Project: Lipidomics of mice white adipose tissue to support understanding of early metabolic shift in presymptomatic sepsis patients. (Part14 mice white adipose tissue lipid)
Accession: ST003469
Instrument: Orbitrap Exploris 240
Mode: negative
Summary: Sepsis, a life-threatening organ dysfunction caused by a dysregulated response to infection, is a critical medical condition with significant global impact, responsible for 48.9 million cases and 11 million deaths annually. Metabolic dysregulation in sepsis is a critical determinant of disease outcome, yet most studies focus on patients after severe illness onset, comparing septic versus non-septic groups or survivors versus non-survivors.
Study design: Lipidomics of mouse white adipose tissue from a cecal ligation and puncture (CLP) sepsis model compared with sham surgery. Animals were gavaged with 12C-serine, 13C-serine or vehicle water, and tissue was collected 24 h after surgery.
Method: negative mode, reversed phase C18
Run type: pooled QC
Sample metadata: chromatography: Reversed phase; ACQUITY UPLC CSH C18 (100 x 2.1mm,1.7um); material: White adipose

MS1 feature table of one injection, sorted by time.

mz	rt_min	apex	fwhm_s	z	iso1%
205.840	4.64	3.8e5	13	-	-
215.868	4.64	3.1e5	13	-	-
219.845	4.65	5.9e5	12	-	-
210.950	4.65	3.6e5	14	-	-
686.476	4.65	3.5e5	5	1	54
206.973	4.66	1.7e6	13	1	5
221.842	4.66	3.9e5	13	-	-
877.132	4.66	3.8e5	7	1	58
758.497	4.67	1.4e6	6	1	45
714.054	4.68	3.8e5	3	-	-
704.026	4.68	3.4e5	2	-	-
706.023	4.68	3.4e5	2	1	53
910.004	4.68	3.3e5	3	-	-
911.005	4.68	3.2e5	4	1	89
695.130	4.69	5.7e5	3	1	51
904.113	4.70	2.3e6	3	1	48
896.081	4.70	1.8e6	3	1	47
877.159	4.70	1.5e6	12	1	38
735.529	4.70	3.3e5	5	1	37
890.091	4.70	3.2e5	3	-	-
671.096	4.71	1.5e6	5	1	65
790.145	4.71	1.1e6	3	1	71
970.102	4.71	4.6e5	3	-	-
820.185	4.73	2.3e6	8	-	-
507.121	4.73	8.8e5	5	-	-
857.116	4.73	7.9e5	8	-	-
823.185	4.73	7.8e5	9	1	43
871.184	4.73	6.8e5	8	-	-
944.065	4.73	6.0e5	12	1	75
804.296	4.75	2.0e6	5	-	-
920.030	4.75	1.5e6	13	1	61
690.451	4.75	1.4e6	6	1	62
918.033	4.75	9.6e5	11	-	-
200.802	4.75	8.5e5	5	-	-
391.092	4.75	6.6e5	6	-	-
505.123	4.75	6.1e5	6	-	-
847.205	4.75	6.0e5	5	-	-
848.207	4.75	5.6e5	5	-	-
804.100	4.76	2.4e6	6	1	71
821.116	4.76	1.8e6	4	1	56
783.188	4.76	1.3e6	5	1	52
837.175	4.76	9.7e5	6	1	65
858.116	4.76	8.5e5	6	-	-
227.493	4.76	8.0e5	6	-	-
859.114	4.76	7.9e5	6	-	-
201.071	4.76	7.8e5	6	-	-
201.052	4.76	7.6e5	5	-	-
847.086	4.76	5.5e5	8	-	-
200.797	4.76	5.3e5	5	-	-
201.302	4.76	5.1e5	6	-	-
508.122	4.76	4.8e5	6	-	-
201.047	4.76	4.4e5	6	-	-
440.888	4.76	3.5e5	22	-	-
828.196	4.77	2.5e6	5	-	-
804.118	4.77	2.4e6	6	1	69
581.140	4.77	1.7e6	5	1	40
203.074	4.77	1.4e6	5	-	-
909.077	4.77	1.3e6	5	1	66
227.022	4.77	6.1e5	4	-	-
317.072	4.77	4.9e5	6	-	-
887.113	4.77	3.9e5	10	-	-
243.053	4.78	1.5e6	5	-	-
942.068	4.78	9.1e5	8	-	-
953.119	4.78	7.6e5	4	1	95
811.191	4.78	6.1e5	6	-	-
919.032	4.78	5.6e5	12	-	-
821.186	4.79	1.8e6	9	1	81
913.073	4.79	4.2e5	3	-	-
886.118	4.80	4.6e5	3	-	-
971.101	4.80	3.0e5	3	-	-
654.302	4.81	1.4e6	5	-	-
713.146	4.81	1.4e6	4	1	62
759.151	4.81	1.1e6	4	1	72
878.160	4.81	5.5e5	6	-	-
580.071	4.81	4.2e5	5	-	-
299.026	4.81	4.1e5	10	-	-
581.069	4.81	3.7e5	3	-	-
915.192	4.81	3.3e5	5	-	-
732.177	4.81	3.0e5	12	-	-
903.115	4.83	2.5e6	13	-	-
939.161	4.83	4.8e5	5	1	85
943.070	4.83	4.7e5	6	-	-
716.122	4.83	3.6e5	3	-	-
542.442	4.83	3.4e5	5	-	-
895.083	4.84	3.0e6	7	-	-
893.155	4.84	1.5e6	5	1	80
715.124	4.84	3.7e5	4	-	-
747.116	4.84	2.9e5	3	-	-
695.129	4.86	6.8e5	4	1	48
714.054	4.86	4.3e5	3	-	-
716.052	4.86	3.1e5	3	-	-
203.074	4.91	6.0e5	4	-	-
873.006	4.91	4.5e5	5	1	52
872.008	4.91	4.3e5	6	-	-
919.166	4.91	4.3e5	7	1	64
889.053	4.91	4.1e5	15	-	-
881.038	4.91	3.7e5	6	-	-
965.990	4.91	2.9e5	5	-	-
699.095	4.92	2.9e6	4	1	63
857.130	4.92	2.0e6	6	1	70
653.087	4.92	1.1e6	5	-	-
654.087	4.92	8.5e5	5	1	47
787.147	4.92	7.2e5	4	1	51
870.008	4.92	5.1e5	7	-	-
790.050	4.92	5.1e5	5	-	-
791.238	4.92	5.0e5	4	-	-
912.017	4.92	3.9e5	7	1	82
815.141	4.92	3.7e5	5	1	63
744.226	4.92	3.4e5	3	-	-
984.049	4.92	3.3e5	4	1	66
967.986	4.92	3.0e5	6	-	-
934.067	4.93	2.0e6	5	1	73
905.978	4.93	1.6e6	6	1	55
806.135	4.93	1.6e6	6	1	66
581.050	4.93	1.5e6	3	1	52
903.980	4.93	1.2e6	5	1	56
717.105	4.93	1.1e6	5	1	55
938.093	4.93	1.1e6	6	1	56
877.114	4.93	1.0e6	6	1	81
948.118	4.93	4.7e5	7	1	85
974.020	4.93	4.6e5	7	1	76
729.087	4.93	4.5e5	7	-	-
942.076	4.93	4.4e5	9	-	-
821.065	4.93	3.8e5	6	1	51
930.058	4.93	3.7e5	7	1	77
599.061	4.93	3.2e5	5	-	-
849.111	4.94	1.2e6	5	1	80
871.007	4.94	5.4e5	7	-	-
869.009	4.94	5.0e5	7	-	-
799.140	4.94	4.9e5	9	-	-
879.039	4.94	4.8e5	8	1	81
690.450	4.94	3.3e5	7	-	-
801.139	4.94	2.9e5	9	1	59
699.185	4.96	8.8e5	5	1	58
819.066	4.96	5.3e5	5	-	-
818.065	4.96	5.1e5	9	-	-
820.064	4.96	5.1e5	8	-	-
655.065	4.96	4.9e5	4	1	53
828.093	4.96	3.3e5	8	1	74
908.024	4.97	3.2e5	6	1	78
758.080	5.01	3.5e5	4	1	58
918.050	5.01	3.0e5	3	1	73
794.170	5.02	3.8e5	5	-	-
848.057	5.04	8.5e5	9	1	74
858.086	5.04	8.3e5	10	1	65
829.134	5.04	3.8e5	9	1	78
939.161	5.06	3.8e5	5	-	-
893.155	5.07	1.2e6	6	1	83
1007.149	5.07	4.0e5	5	1	90
940.161	5.07	3.8e5	5	1	95
666.450	5.08	2.2e6	6	1	45
929.968	5.09	6.1e5	5	1	68
917.097	5.09	5.9e5	5	1	67
939.997	5.09	4.9e5	5	1	56
927.971	5.09	4.9e5	5	1	75
937.999	5.09	4.4e5	5	1	88
922.079	5.09	3.9e5	6	1	72
803.105	5.10	2.4e6	5	-	-
804.106	5.10	2.0e6	5	-	-
805.105	5.10	1.7e6	5	1	44
849.111	5.10	1.6e6	5	1	83
727.109	5.10	6.3e5	14	-	-
839.082	5.10	3.9e5	5	1	81
991.097	5.10	3.5e5	6	1	59
1079.986	5.10	2.9e5	6	1	68
953.121	5.11	2.5e6	6	1	95
817.157	5.11	1.2e6	6	1	83
1067.114	5.11	3.5e5	6	1	88
952.049	5.11	3.1e5	7	1	72
1090.014	5.11	3.0e5	6	1	70
728.108	5.12	1.4e6	8	1	67
999.130	5.12	1.1e6	6	1	91
669.122	5.12	6.4e5	12	1	69
579.070	5.12	4.5e5	10	1	50
210.950	5.12	3.8e5	18	-	-
653.180	5.14	1.7e6	5	1	53
689.156	5.14	6.8e5	5	1	58
695.995	5.14	5.9e5	8	1	53
792.073	5.14	5.3e5	5	1	42
767.173	5.14	4.7e5	5	1	57
716.174	5.14	4.6e5	5	1	41
221.842	5.14	3.2e5	18	-	-
609.135	5.14	3.1e5	5	1	49
699.185	5.14	3.0e5	5	1	53
788.073	5.15	1.8e6	5	1	59
667.135	5.15	1.1e6	7	1	57
769.146	5.15	1.1e6	5	1	63
798.102	5.15	9.9e5	5	1	60
778.044	5.15	6.6e5	5	1	61
219.845	5.15	5.4e5	17	-	-
507.121	5.15	4.0e5	8	1	44
738.135	5.16	1.3e6	7	1	58
764.037	5.16	7.4e5	7	1	58
818.066	5.16	5.4e5	7	-	-
655.064	5.16	5.4e5	8	1	67
623.168	5.16	5.3e5	5	1	52
774.066	5.16	5.1e5	6	1	64
662.084	5.16	5.0e5	6	1	54
693.997	5.16	4.9e5	8	1	48
712.059	5.16	4.6e5	7	1	54
